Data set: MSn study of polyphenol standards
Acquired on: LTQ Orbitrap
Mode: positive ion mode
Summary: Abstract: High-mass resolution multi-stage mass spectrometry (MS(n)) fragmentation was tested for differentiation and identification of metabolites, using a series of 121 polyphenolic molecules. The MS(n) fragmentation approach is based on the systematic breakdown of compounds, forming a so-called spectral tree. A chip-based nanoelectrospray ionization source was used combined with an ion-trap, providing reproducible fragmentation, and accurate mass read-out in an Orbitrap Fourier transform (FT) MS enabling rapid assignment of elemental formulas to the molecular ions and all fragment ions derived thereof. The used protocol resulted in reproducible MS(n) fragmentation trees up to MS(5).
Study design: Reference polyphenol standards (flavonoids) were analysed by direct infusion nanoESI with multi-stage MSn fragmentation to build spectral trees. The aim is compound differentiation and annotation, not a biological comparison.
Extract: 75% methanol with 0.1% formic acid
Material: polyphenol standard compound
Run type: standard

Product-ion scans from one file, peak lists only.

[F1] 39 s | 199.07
{"ms2": [[128.0605, 15], [129.0683, 31], [131.0476, 33], [131.0840, 77], [143.0839, 69], [153.0681, 192], [157.0630, 109], [169.0629, 50], [171.0785, 318], [181.0628, 1000], [182.0706, 18], [184.0498, 34], [199.0732, 167]]}

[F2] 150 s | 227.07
{"ms2": [[86.9614, 11], [105.1000, 11], [129.0683, 72], [131.0836, 10], [143.0836, 22], [149.0216, 114], [153.0682, 55], [157.0630, 334], [171.0786, 109], [181.0628, 165], [184.0499, 14], [185.0576, 68], [198.9060, 32], [199.0732, 1000], [201.2415, 13], [209.0574, 111], [212.0418, 12], [227.0678, 67]]}

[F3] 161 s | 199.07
{"ms2": [[72.9797, 33], [86.0735, 36], [111.9818, 36], [113.9412, 36], [119.1393, 40], [120.9896, 42], [129.0689, 44], [131.0840, 99], [143.0843, 73], [153.0682, 222], [157.0627, 107], [167.1103, 34], [171.0784, 490], [178.2287, 40], [179.7979, 35], [181.0628, 1000], [199.0732, 150]]}

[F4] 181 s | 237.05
{"ms2": [[61.0138, 47], [66.0336, 52], [108.1180, 50], [114.1535, 54], [144.1274, 48], [181.0628, 256], [187.9461, 58], [198.9035, 63], [198.9839, 53], [201.2342, 64], [201.2533, 54], [209.0575, 1000], [219.0995, 133], [219.1353, 124], [219.1717, 240], [219.2078, 238], [237.0520, 774]]}

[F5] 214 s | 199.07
{"ms2": [[128.0607, 13], [129.0685, 28], [131.0477, 31], [131.0841, 81], [143.0840, 71], [153.0682, 185], [157.0631, 109], [169.0629, 48], [171.0786, 312], [181.0629, 1000], [182.0708, 15], [184.0501, 37], [199.0733, 170]]}

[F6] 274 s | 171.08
{"ms2": [[51.0555, 64], [69.0982, 59], [79.8804, 68], [82.0036, 58], [99.0408, 59], [102.1044, 56], [112.1116, 57], [128.0610, 74], [129.0686, 130], [130.9311, 58], [143.0839, 1000], [153.0681, 899], [154.9947, 65]]}

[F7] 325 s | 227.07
{"ms2": [[121.0267, 12], [129.0684, 81], [131.0840, 12], [143.0840, 18], [149.0216, 116], [153.0681, 55], [157.0630, 339], [171.0786, 108], [181.0629, 158], [184.0497, 14], [185.0578, 75], [197.0575, 11], [199.0732, 1000], [209.0576, 123], [227.0679, 68]]}

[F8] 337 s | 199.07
{"ms2": [[50.9416, 53], [80.9089, 35], [89.0074, 39], [91.0547, 41], [103.9154, 34], [111.1062, 38], [124.0404, 38], [131.0475, 45], [131.0840, 95], [133.9000, 38], [143.0838, 107], [153.0684, 224], [157.0628, 144], [171.0786, 557], [172.2015, 36], [181.0629, 1000], [189.8017, 38], [199.0735, 167]]}

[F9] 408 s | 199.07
{"ms2": [[128.0605, 16], [129.0684, 29], [131.0477, 32], [131.0840, 79], [143.0839, 71], [153.0682, 193], [157.0631, 109], [169.0629, 48], [171.0786, 320], [181.0629, 1000], [182.0707, 16], [184.0500, 37], [199.0733, 175]]}

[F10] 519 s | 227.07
{"ms2": [[129.0684, 81], [131.0842, 12], [143.0841, 17], [149.0217, 125], [153.0682, 51], [157.0631, 346], [171.0786, 110], [181.0629, 165], [184.0501, 12], [185.0577, 74], [199.0733, 1000], [209.0576, 118], [210.0658, 10], [227.0681, 65]]}

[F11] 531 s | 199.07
{"ms2": [[65.9510, 33], [68.0606, 36], [107.9790, 32], [131.0478, 45], [131.0837, 79], [131.9212, 40], [143.0573, 35], [143.0843, 88], [146.9781, 35], [153.0683, 234], [157.0631, 131], [164.7976, 34], [169.0635, 50], [171.0786, 549], [175.8189, 33], [181.0629, 1000], [184.0502, 94], [199.0732, 140]]}

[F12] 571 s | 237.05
{"ms2": [[72.0835, 51], [75.9884, 46], [79.9009, 45], [97.1257, 52], [137.8528, 49], [166.1465, 78], [180.9400, 42], [181.0630, 290], [191.0655, 124], [198.8919, 56], [201.0096, 42], [201.2251, 43], [209.0575, 1000], [212.9326, 46], [219.1002, 106], [219.1718, 134], [219.2088, 127], [237.0520, 768]]}

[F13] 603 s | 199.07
{"ms2": [[128.0606, 14], [129.0684, 28], [131.0477, 30], [131.0840, 79], [143.0839, 72], [153.0682, 188], [157.0631, 103], [169.0630, 49], [171.0786, 316], [181.0629, 1000], [182.0707, 16], [184.0500, 31], [199.0733, 165]]}

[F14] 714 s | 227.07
{"ms2": [[129.0683, 80], [131.0839, 12], [143.0841, 18], [149.0216, 121], [153.0681, 52], [157.0630, 337], [171.0785, 115], [181.0628, 168], [184.0500, 21], [185.0577, 70], [199.0732, 1000], [209.0575, 120], [210.0652, 14], [212.0448, 11], [227.0679, 68]]}

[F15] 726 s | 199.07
{"ms2": [[52.9149, 28], [86.9417, 32], [90.0637, 37], [101.0393, 39], [104.1292, 39], [131.0839, 99], [143.0841, 74], [147.1875, 29], [152.8657, 33], [153.0682, 214], [157.0629, 123], [169.9048, 33], [171.0785, 554], [177.8047, 33], [181.0628, 1000], [184.0495, 75], [199.0729, 151]]}

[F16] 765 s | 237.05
{"ms2": [[75.0471, 55], [103.8825, 52], [114.8768, 52], [151.1084, 55], [166.1510, 60], [177.1599, 56], [181.0629, 317], [191.0658, 78], [198.8922, 125], [209.0576, 1000], [209.2090, 60], [213.7866, 54], [219.0991, 158], [219.1724, 205], [219.2085, 161], [221.9112, 59], [228.8914, 52], [237.0523, 834]]}

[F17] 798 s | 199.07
{"ms2": [[128.0605, 16], [129.0683, 29], [131.0476, 30], [131.0840, 80], [143.0838, 70], [153.0681, 188], [157.0630, 105], [169.0628, 49], [171.0785, 308], [181.0628, 1000], [182.0706, 15], [184.0499, 35], [199.0732, 168]]}

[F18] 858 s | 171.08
{"ms2": [[50.0186, 53], [52.9283, 49], [77.0007, 57], [80.0973, 52], [102.9814, 58], [120.0823, 59], [128.0606, 94], [129.0681, 132], [143.0838, 1000], [153.0682, 873]]}

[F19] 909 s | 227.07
{"ms2": [[129.0684, 78], [131.0839, 12], [143.0837, 17], [149.0217, 113], [153.0682, 49], [157.0630, 337], [171.0786, 107], [181.0628, 158], [184.0502, 14], [185.0578, 72], [199.0732, 1000], [209.0575, 117], [210.0650, 14], [212.0441, 13], [227.0679, 66]]}

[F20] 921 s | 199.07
{"ms2": [[54.9354, 38], [83.0386, 38], [113.0521, 38], [119.9870, 36], [131.0841, 66], [143.0839, 110], [152.8796, 39], [153.0682, 202], [157.0633, 94], [166.1689, 37], [166.8555, 36], [171.0785, 583], [177.0269, 37], [181.0629, 1000], [184.0495, 75], [186.0284, 36], [190.1136, 44], [199.0734, 144]]}

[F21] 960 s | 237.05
{"ms2": [[70.0312, 56], [82.1178, 59], [99.0522, 48], [109.0997, 75], [111.8840, 58], [115.9697, 58], [171.1146, 53], [181.0626, 294], [198.8854, 175], [207.7730, 59], [209.0575, 1000], [219.0990, 141], [219.1346, 77], [219.1724, 252], [219.2082, 158], [220.7654, 52], [233.0073, 50], [237.0524, 798]]}
